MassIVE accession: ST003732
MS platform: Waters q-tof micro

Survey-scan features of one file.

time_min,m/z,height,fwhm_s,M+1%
4.98,490.496,1.9e3,2,39
4.98,762.519,1.8e3,3,-
4.99,809.585,5.7e3,6,-
4.99,842.598,3.5e3,4,-
4.99,846.590,2.1e3,3,-
4.99,816.578,5.4e3,1,-
4.99,806.567,5.2e3,3,59
4.99,840.566,3.2e3,6,-
4.99,850.567,3.1e3,2,71
4.99,793.549,2.5e3,2,-
4.99,811.614,2.4e3,3,-
5.00,740.562,4.6e3,1,-
5.00,637.553,2.4e3,2,-
5.00,876.649,2.0e3,4,-
5.00,810.665,3.7e3,6,-
5.00,801.551,1.9e3,2,-
5.00,522.523,2.8e3,3,47
5.00,756.597,2.4e3,3,-
5.00,829.677,1.7e3,3,-
5.00,390.277,1.4e3,4,-
5.00,638.567,1.4e3,3,-
5.01,364.262,1.0e4,3,22
5.01,512.314,9.3e3,3,33
5.01,389.306,5.8e3,3,-
5.01,562.518,5.7e3,3,43
5.01,817.594,3.0e3,3,-
5.01,784.569,2.0e3,1,-
5.01,810.607,4.2e3,3,-
5.01,1102.044,1.7e3,2,-
5.03,808.600,9.4e3,2,-
5.03,852.637,1.6e3,4,-
5.03,777.553,3.3e3,1,-
5.04,808.586,5.9e3,3,-
5.04,850.562,2.7e3,3,-
5.04,791.567,7.7e3,1,-
5.04,811.674,3.9e3,2,-
5.05,811.661,3.7e3,2,-
5.05,788.535,2.1e3,4,57
5.05,758.610,1.9e3,2,-
5.05,605.548,3.0e3,3,-
5.05,786.534,2.6e3,1,-
5.05,585.515,1.5e3,2,-
5.05,860.616,1.1e4,3,45
5.05,149.024,1.4e3,8,-
5.05,774.858,1.4e3,3,-
5.06,793.568,3.3e3,2,-
5.06,876.584,2.1e3,3,-
5.06,799.649,1.4e3,2,-
5.06,864.568,2.9e3,2,-
5.06,842.573,2.1e3,3,-
5.06,839.552,1.7e3,3,-
5.06,836.536,1.7e3,3,-
5.06,338.342,1.6e3,3,-
5.06,846.608,5.4e3,3,-
5.06,812.539,5.1e3,5,45
5.06,847.600,2.3e3,2,-
5.07,798.596,9.0e3,3,-
5.07,759.575,2.1e3,2,-
5.07,781.593,6.0e3,3,-
5.07,733.545,2.2e3,2,-
5.07,1155.903,1.7e3,2,-
5.07,819.618,1.5e3,1,-
5.08,888.648,8.8e3,2,51
5.08,706.539,2.5e3,4,-
5.08,751.613,1.6e3,1,-
5.08,848.649,5.8e3,3,65
5.08,844.620,5.2e3,3,59
5.08,837.568,2.0e3,3,-
5.08,804.656,2.0e3,3,-
5.08,788.546,1.6e3,2,-
5.08,392.781,1.6e3,1,-
5.08,765.563,1.6e3,3,-
5.08,720.521,1.4e3,1,-
5.09,777.544,1.4e3,2,-
5.09,818.601,7.6e3,3,51
5.09,825.648,3.8e3,2,-
5.09,840.571,2.0e3,2,-
5.09,777.558,1.9e3,3,-
5.10,1129.382,2.6e3,3,-
5.10,764.562,2.5e3,3,-
5.10,747.118,2.1e3,3,-
5.10,765.575,1.6e3,2,-
5.10,811.688,1.4e3,1,-
5.10,747.262,1.9e3,3,-
5.10,1129.886,1.4e3,3,-
5.11,810.633,6.3e3,4,-
5.11,516.516,4.9e3,2,40
5.11,721.090,3.5e3,2,22
5.11,1128.382,2.5e3,3,153
5.11,721.512,2.3e3,2,-
5.11,613.555,2.0e3,3,-
5.11,653.551,3.4e3,3,-
5.11,1126.047,3.3e3,3,66
5.11,810.559,2.7e3,4,-
5.11,721.234,2.2e3,2,84
5.11,753.075,1.6e3,3,-
5.11,721.384,1.4e3,3,-
5.11,574.517,1.1e4,4,49
5.11,816.554,6.9e3,3,-
5.11,516.512,4.8e3,3,42
5.11,1115.378,2.6e3,3,128
5.11,819.592,2.4e3,1,-
5.11,834.586,1.9e3,2,-
5.11,747.535,1.8e3,3,-
5.12,848.672,1.4e3,2,-
5.12,1115.365,2.8e3,3,86
5.12,481.463,2.3e3,1,-
5.12,1141.896,2.3e3,2,-
5.12,809.631,2.2e3,2,-
5.12,654.550,2.1e3,2,38
5.12,863.625,3.8e3,3,-
5.12,817.556,3.6e3,2,-
5.12,747.761,1.5e3,5,-
5.13,836.574,5.2e3,4,-
5.13,811.647,3.8e3,4,-
5.13,824.630,3.6e3,3,-
5.13,862.629,8.7e3,4,53
5.13,886.631,2.1e3,2,-
5.13,734.600,1.5e3,2,-
5.13,914.657,2.1e3,3,62
5.13,803.617,1.4e3,2,-
5.14,785.563,6.4e3,3,-
5.14,629.551,9.6e3,3,56
5.14,828.636,3.9e3,8,-
5.14,811.666,3.0e3,2,-
5.14,846.635,2.1e3,2,-
5.14,811.574,1.8e3,4,-
5.14,928.594,1.5e3,3,-
5.14,605.549,1.5e3,4,43
5.15,804.592,9.2e3,4,51
5.15,836.557,3.4e3,2,-
5.15,793.587,2.4e3,1,-
5.15,603.537,1.8e3,3,44
5.15,730.620,1.5e3,2,-
5.15,630.552,3.5e3,3,34
5.15,746.531,2.3e3,1,-
5.15,928.609,1.8e3,2,38
5.15,577.524,1.5e3,4,-
5.15,800.551,9.2e3,2,46
5.15,876.588,5.1e3,2,47
5.15,811.631,2.1e3,2,-
5.15,814.541,2.0e3,3,-
5.16,392.293,6.6e3,3,32
5.16,617.509,1.8e3,3,-
5.16,808.590,6.4e3,4,56
5.16,818.606,1.8e3,2,-
5.16,617.539,1.6e3,2,-
5.16,777.570,1.6e3,1,-
5.16,687.573,1.5e3,4,65
5.16,484.281,4.4e3,1,-
5.16,637.551,2.8e3,2,48
5.17,660.557,1.0e4,3,45
5.17,634.541,8.3e3,3,39
5.17,643.528,2.7e3,3,47
5.17,639.494,2.2e3,3,53
5.17,762.529,2.1e3,3,-
5.17,784.638,2.0e3,1,-
5.17,618.527,1.6e3,1,-
5.17,612.543,3.6e3,3,-
5.17,361.275,3.5e3,2,-
5.17,686.572,3.1e3,3,-
5.17,834.648,1.9e3,1,-
5.17,785.640,1.6e3,2,-
5.17,835.629,2.9e3,1,-
5.17,809.577,2.9e3,4,-
5.18,756.555,3.0e3,2,30
5.18,718.568,2.6e3,5,-
5.18,617.550,2.3e3,2,-
5.18,818.574,5.4e3,3,40
5.18,390.276,3.6e3,4,-
5.18,665.510,2.8e3,4,43
5.18,719.572,1.9e3,2,-
5.18,655.563,1.6e3,5,-
5.20,850.575,4.1e3,3,41
5.20,698.508,3.3e3,3,-
5.20,751.538,2.2e3,4,-
5.20,436.281,2.1e3,3,-
5.20,902.590,1.4e3,3,60
5.20,364.261,8.0e3,3,-
5.20,285.243,6.7e3,3,16
5.20,735.569,5.0e3,3,-
5.20,462.297,4.8e3,3,-
5.20,746.504,2.6e3,3,-
5.20,848.600,2.6e3,2,-
5.20,783.603,1.7e3,2,-
5.20,561.523,1.1e4,3,50
5.20,591.533,9.5e3,3,43
5.20,755.548,7.9e3,2,-
5.20,523.470,6.4e3,3,40
5.20,563.464,6.1e3,3,37
5.20,579.430,1.6e3,2,-
5.21,811.643,9.8e3,2,-
5.21,592.532,3.2e3,3,-
5.21,558.506,3.1e3,2,35
5.21,723.592,1.7e3,2,-
5.21,579.438,1.4e3,2,-
5.21,852.647,1.0e4,4,57
5.21,810.577,5.3e3,2,74
5.21,593.518,5.2e3,3,-
5.21,745.558,4.3e3,5,-
